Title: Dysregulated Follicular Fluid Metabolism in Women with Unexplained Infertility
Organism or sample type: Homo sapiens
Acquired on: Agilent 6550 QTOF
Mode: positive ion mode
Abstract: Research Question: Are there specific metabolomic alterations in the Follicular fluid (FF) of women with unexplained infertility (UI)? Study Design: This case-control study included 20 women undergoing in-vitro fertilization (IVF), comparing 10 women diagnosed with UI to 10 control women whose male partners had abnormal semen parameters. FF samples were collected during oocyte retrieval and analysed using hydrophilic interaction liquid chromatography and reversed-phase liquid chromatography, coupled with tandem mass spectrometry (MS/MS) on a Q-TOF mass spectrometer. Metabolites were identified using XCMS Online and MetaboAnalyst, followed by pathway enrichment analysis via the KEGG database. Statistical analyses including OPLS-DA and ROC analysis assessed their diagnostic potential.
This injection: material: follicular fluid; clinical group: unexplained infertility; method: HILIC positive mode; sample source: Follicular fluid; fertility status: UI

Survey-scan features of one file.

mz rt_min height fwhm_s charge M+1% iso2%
260.8585 10.14 1.3e3 163 - - -
478.7686 10.14 1.2e3 49 - - -
143.0317 10.14 1.2e3 17 - - -
713.0606 10.14 1.0e3 50 - - -
189.0560 10.14 9.8e2 33 - - -
314.8453 10.14 8.9e2 67 - - -
338.3381 10.21 5.8e3 146 1 28 -
420.8113 10.21 2.8e3 127 - - -
137.0073 10.21 2.3e3 163 - - -
139.0232 10.21 1.5e3 89 - - -
158.9493 10.21 1.2e3 49 - - -
216.8693 10.21 1.2e3 152 - - -
711.0639 10.21 7.5e2 38 - - -
522.7579 10.21 7.1e2 38 - - -
194.8871 10.21 6.7e2 45 - - -
244.8937 10.27 3.4e3 162 - - -
145.0297 10.27 1.8e3 201 - - -
165.0549 10.27 1.3e3 173 - - -
315.0258 10.27 1.1e3 49 - - -
136.9293 10.27 1.1e3 50 - - -
474.9734 10.27 7.4e2 54 - - -
518.7856 10.34 4.1e3 211 - - -
187.0764 10.34 2.7e3 201 - - -
162.0642 10.34 1.6e3 46 - - -
120.0112 10.34 1.4e3 70 - - -
199.0780 10.34 1.3e3 51 - - -
252.9289 10.34 9.7e2 58 - - -
336.9100 10.34 7.4e2 62 - - -
193.0513 10.40 3.5e3 170 - - -
176.9596 10.40 3.1e3 62 - - -
316.1721 10.40 2.5e3 21 - - -
236.9261 10.40 1.6e3 49 - - -
163.0407 10.47 4.2e3 178 - - -
600.7913 10.47 3.5e3 176 - - -
480.8276 10.47 3.3e3 458 - - -
758.7005 10.47 3.2e3 118 - - -
135.0457 10.47 2.3e3 162 - - -
115.0194 10.47 2.1e3 189 - - -
314.9285 10.47 2.1e3 229 - - -
200.0721 10.47 2.0e3 94 - - -
278.8729 10.47 1.6e3 189 - - -
976.6324 10.47 1.6e3 155 - - -
113.0030 10.47 1.5e3 170 - - -
840.7052 10.47 1.4e3 99 - - -
367.0930 10.47 8.9e2 32 - - -
696.8789 10.47 7.5e2 86 - - -
614.4775 10.47 6.1e2 20 - - -
736.7169 10.56 4.0e3 199 - - -
138.0260 10.56 2.7e3 194 - - -
720.7450 10.56 2.3e3 191 - - -
141.0350 10.56 2.3e3 201 - - -
856.6748 10.56 2.1e3 175 - - -
206.1145 10.56 1.4e3 61 - - -
259.1083 10.56 1.2e3 105 - - -
380.8152 10.56 9.7e2 41 - - -
392.8167 10.56 8.4e2 45 - - -
167.0352 10.56 7.6e2 32 - - -
684.5556 10.56 7.2e2 41 - - -
376.8450 10.62 7.4e3 262 - - -
878.6571 10.62 1.5e3 110 - - -
129.0350 10.62 1.3e3 181 - - -
157.1379 10.62 1.3e3 81 - - -
206.0660 10.62 1.2e3 36 - - -
143.0508 10.62 8.9e2 33 - - -
419.0832 10.62 8.7e2 53 - - -
148.0426 10.62 8.7e2 49 - - -
151.0406 10.69 7.2e3 191 - - -
616.7604 10.69 4.9e3 212 - - -
328.1358 10.69 4.7e3 24 - - -
173.0612 10.69 4.3e3 190 - - -
237.0249 10.69 4.0e3 190 1 19 -
213.1207 10.69 2.7e3 36 - - -
384.1183 10.69 2.3e3 40 - - -
103.0195 10.69 1.8e3 113 - - -
278.1199 10.69 1.6e3 70 - - -
234.9054 10.69 1.1e3 73 - - -
774.6674 10.69 1.1e3 75 - - -
960.6634 10.69 1.1e3 91 - - -
323.1037 10.69 9.7e2 41 - - -
992.6003 10.69 9.5e2 53 - - -
255.0326 10.69 9.3e2 162 - - -
134.0280 10.69 9.3e2 65 - - -
316.9042 10.69 9.2e2 52 - - -
201.0997 10.74 5.6e3 155 - - -
119.0144 10.74 5.2e3 201 - - -
954.6493 10.74 1.4e3 168 - - -
161.0246 10.74 1.4e3 174 - - -
318.9002 10.74 1.4e3 94 - - -
153.0397 10.74 1.3e3 24 - - -
350.1182 10.74 1.1e3 16 - - -
193.0093 10.74 1.0e3 70 - - -
970.6172 10.74 8.7e2 37 - - -
570.4513 10.74 8.1e2 58 - - -
203.0797 10.82 5.4e3 58 - - -
398.8291 10.82 5.0e3 211 - - -
133.0296 10.82 4.8e3 209 - - -
132.9711 10.82 2.3e3 144 - - -
834.6914 10.82 1.5e3 183 - - -
168.0651 10.82 1.2e3 16 - - -
276.9694 10.82 1.1e3 83 - - -
676.6925 10.82 9.3e2 62 - - -
850.6596 10.82 9.1e2 44 - - -
337.0062 10.82 8.1e2 37 - - -
110.0588 10.88 7.5e3 37 - - -
114.0538 10.88 7.3e3 31 - - -
129.1008 10.88 6.9e3 413 - - -
112.0746 10.88 6.7e3 52 - - -
127.0847 10.88 6.7e3 31 - - -
221.0902 10.88 3.6e3 61 - - -
132.0472 10.88 2.3e3 40 - - -
155.0794 10.88 2.3e3 33 - - -
233.1178 10.88 9.6e2 16 - - -
256.8870 10.95 3.3e3 299 - - -
114.1081 10.95 2.5e3 134 - - -
202.1064 10.95 2.3e3 82 - - -
219.1009 10.95 1.8e3 19 - - -
642.3427 10.95 1.3e3 19 - - -
456.9627 10.95 1.0e3 78 - - -
144.0638 11.01 4.3e3 54 - - -
455.1142 11.01 3.7e3 24 - - -
139.0847 11.01 2.0e3 29 - - -
361.1004 11.01 1.6e3 42 - - -
281.0287 11.01 1.4e3 32 - - -
310.1460 11.09 4.0e3 29 - - -
211.0694 11.09 3.6e3 35 - - -
210.0755 11.09 2.4e3 27 - - -
309.0952 11.09 2.3e3 109 - - -
296.1284 11.09 2.3e3 146 - - -
100.0809 11.09 2.1e3 82 - - -
285.0819 11.09 1.9e3 54 - - -
317.1125 11.09 1.6e3 57 - - -
135.0482 11.09 1.5e3 42 - - -
187.0562 11.09 1.5e3 69 - - -
282.1510 11.09 1.3e3 61 - - -
525.2990 11.09 1.3e3 101 - - -
202.2255 11.09 1.2e3 91 - - -
267.1099 11.09 1.2e3 35 - - -
172.0581 11.09 1.2e3 27 - - -
190.0932 11.09 1.2e3 44 - - -
654.7100 11.09 1.1e3 94 - - -
121.0748 11.09 1.0e3 61 - - -
335.1047 11.09 9.6e2 46 - - -
240.1071 11.14 7.1e3 16 - - -
313.0351 11.14 6.7e3 89 1 20 -
291.1195 11.14 6.0e3 45 - - -
152.1163 11.14 3.8e3 25 - - -
162.0676 11.14 1.9e3 69 - - -
178.0241 11.14 1.9e3 134 - - -
290.0691 11.14 1.8e3 89 - - -
152.0499 11.14 1.7e3 50 - - -
304.0806 11.14 1.7e3 93 - - -
185.0649 11.14 1.5e3 364 - - -
196.1047 11.14 1.5e3 28 - - -
327.0534 11.14 1.4e3 38 - - -
301.1181 11.14 1.2e3 25 - - -
179.0803 11.14 1.2e3 50 - - -
611.2813 11.14 1.2e3 50 - - -
168.0726 11.14 1.1e3 66 - - -
319.1653 11.14 1.1e3 41 - - -
396.9273 11.14 9.9e2 86 - - -
586.2010 11.23 7.2e3 55 1 30 -
276.0955 11.23 6.7e3 90 - - -
114.0901 11.23 5.0e3 94 - - -
254.1030 11.23 3.6e3 388 - - -
277.1040 11.23 2.5e3 46 - - -
241.1242 11.23 2.2e3 45 - - -
347.1389 11.23 1.9e3 63 - - -
381.2127 11.23 1.7e3 114 - - -
367.1395 11.23 1.5e3 81 - - -
632.7291 11.23 1.5e3 188 - - -
141.1006 11.23 1.3e3 85 - - -
194.0818 11.23 1.2e3 91 - - -
172.1306 11.23 1.1e3 21 - - -
268.1118 11.23 1.1e3 66 - - -
107.0583 11.23 1.1e3 37 - - -
115.0531 11.23 1.1e3 110 - - -
320.1301 11.23 9.6e2 38 - - -
312.1083 11.28 5.0e3 19 - - -
255.0989 11.28 3.5e3 25 - - -
309.1796 11.28 3.5e3 94 - - -
246.0772 11.28 2.9e3 123 - - -
339.1906 11.28 2.3e3 37 - - -
188.1734 11.28 2.3e3 114 - - -
333.1797 11.28 1.7e3 125 - - -
293.1145 11.28 1.6e3 86 - - -
434.2389 11.28 1.6e3 87 - - -
431.1911 11.28 1.5e3 90 - - -
752.6845 11.28 1.5e3 179 - - -
355.0150 11.28 1.4e3 236 - - -
363.1730 11.28 1.4e3 113 - - -
610.3147 11.28 1.3e3 29 - - -
465.2385 11.28 1.3e3 53 - - -
509.3034 11.28 1.2e3 36 - - -
169.0947 11.28 1.2e3 62 - - -
533.2696 11.28 1.1e3 58 - - -
594.3221 11.28 1.1e3 42 - - -
287.1033 11.28 1.1e3 33 - - -
142.0913 11.28 1.1e3 37 - - -
526.4258 11.28 1.0e3 41 - - -
103.9541 11.36 7.0e3 82 - - -
